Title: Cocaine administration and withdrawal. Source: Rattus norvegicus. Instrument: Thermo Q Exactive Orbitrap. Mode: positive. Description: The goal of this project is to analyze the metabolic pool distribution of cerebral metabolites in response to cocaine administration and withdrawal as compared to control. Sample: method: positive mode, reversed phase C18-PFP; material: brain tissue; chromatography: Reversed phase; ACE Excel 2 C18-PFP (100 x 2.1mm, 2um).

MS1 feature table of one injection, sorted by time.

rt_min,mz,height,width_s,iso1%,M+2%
1.54,191.9,1.2e5,3,-,-
1.54,380.0,1.0e5,1,-,-
1.54,276.1,4.0e4,6,-,-
1.54,249.0,3.9e4,3,-,-
1.54,193.0,3.7e4,4,-,-
1.54,300.0,3.3e4,3,-,-
1.55,510.1,8.9e4,2,32,-
1.55,257.2,5.2e4,2,-,-
1.55,275.3,3.6e4,2,-,-
1.55,404.4,3.2e4,2,-,-
1.55,541.8,3.0e4,2,-,-
1.55,540.1,5.6e4,2,-,-
1.55,586.2,3.7e4,2,-,-
1.55,379.3,3.2e4,4,-,-
1.56,405.5,1.3e5,2,6,-
1.56,540.3,6.7e4,4,-,-
1.56,146.2,4.0e4,6,-,-
1.57,140.2,5.9e4,2,-,-
1.57,320.0,4.1e4,2,20,-
1.57,253.1,3.6e4,3,-,-
1.58,271.1,7.3e4,2,26,13
1.58,318.1,3.4e4,2,-,-
1.59,310.2,5.5e4,4,-,-
1.59,237.2,4.8e4,2,-,-
1.59,211.3,6.4e4,2,-,-
1.59,239.1,5.0e4,2,-,-
1.59,361.3,4.7e4,2,-,-
1.59,485.4,3.2e4,2,46,21
1.60,504.5,1.3e5,2,13,-
1.60,243.3,6.8e4,2,-,-
1.60,586.5,5.9e4,2,-,-
1.60,189.2,5.2e4,2,-,-
1.60,190.2,5.2e4,2,-,-
1.61,226.2,6.6e4,2,-,-
1.61,472.8,4.3e4,2,35,-
1.63,221.1,4.0e4,2,-,-
1.63,259.1,4.7e4,2,-,-
1.63,455.1,3.3e4,2,-,-
1.64,339.1,6.3e4,2,24,-
1.64,153.2,4.9e4,19,-,-
1.64,569.1,3.7e4,2,38,13
1.65,227.9,7.1e4,2,18,-
1.65,427.3,6.3e4,3,17,-
1.65,253.2,5.4e4,2,-,-
1.65,234.1,4.6e4,4,-,-
1.65,227.0,3.0e4,3,-,-
1.65,456.0,1.0e5,5,-,-
1.65,264.1,5.6e4,3,24,-
1.65,342.2,4.5e4,2,-,-
1.66,168.1,7.8e4,3,-,-
1.66,162.1,5.6e4,3,-,-
1.66,311.1,3.5e4,2,-,-
1.66,255.3,3.3e4,4,-,-
1.67,95.2,4.1e4,5,-,-
1.67,239.1,3.2e4,4,-,-
1.68,298.1,5.7e4,2,-,-
1.68,360.0,5.2e4,2,34,-
1.68,144.2,4.5e4,2,-,-
1.68,302.2,3.9e4,2,-,-
1.68,182.1,3.4e4,15,-,-
1.68,479.5,9.4e4,2,9,-
1.69,179.2,1.1e5,2,-,-
1.69,411.9,4.1e4,2,-,-
1.70,293.1,6.0e4,2,-,-
1.70,226.1,3.1e4,2,-,-
1.71,564.0,9.5e4,3,-,-
1.71,498.4,7.9e4,3,21,-
1.71,348.1,5.2e4,6,-,-
1.71,339.1,5.1e4,2,-,-
1.71,374.2,3.7e4,2,-,-
1.71,460.1,3.0e4,2,46,-
1.71,346.1,5.6e4,11,37,-
1.71,259.0,3.9e4,2,-,-
1.71,319.3,3.2e4,6,-,-
1.72,100.2,8.6e4,2,-,-
1.72,217.2,6.8e4,2,-,-
1.72,414.0,6.1e4,2,20,-
1.72,398.2,3.8e4,2,27,-
1.73,366.2,1.1e5,2,25,-
1.73,413.2,7.3e4,2,-,-
1.73,150.1,9.8e4,2,-,-
1.73,95.4,8.3e4,4,-,-
1.74,505.5,6.2e4,2,23,-
1.74,416.2,5.5e4,3,-,-
1.74,485.4,4.4e4,2,44,18
1.74,152.2,3.9e4,19,-,-
1.74,192.1,3.0e4,2,-,-
1.75,269.0,5.9e4,2,-,-
1.75,384.9,5.5e4,3,-,-
1.75,525.5,4.1e4,3,-,-
1.76,223.2,7.0e4,2,-,-
1.76,520.0,5.4e4,3,-,-
1.77,249.1,1.4e5,2,-,-
1.77,282.9,1.4e5,2,17,-
1.77,301.0,7.7e4,2,13,-
1.77,80.3,3.8e4,18,-,-
1.77,265.9,2.9e4,2,-,-
1.77,216.1,1.1e5,2,-,-
1.77,306.0,6.8e4,4,-,-
1.78,305.7,6.5e4,3,-,-
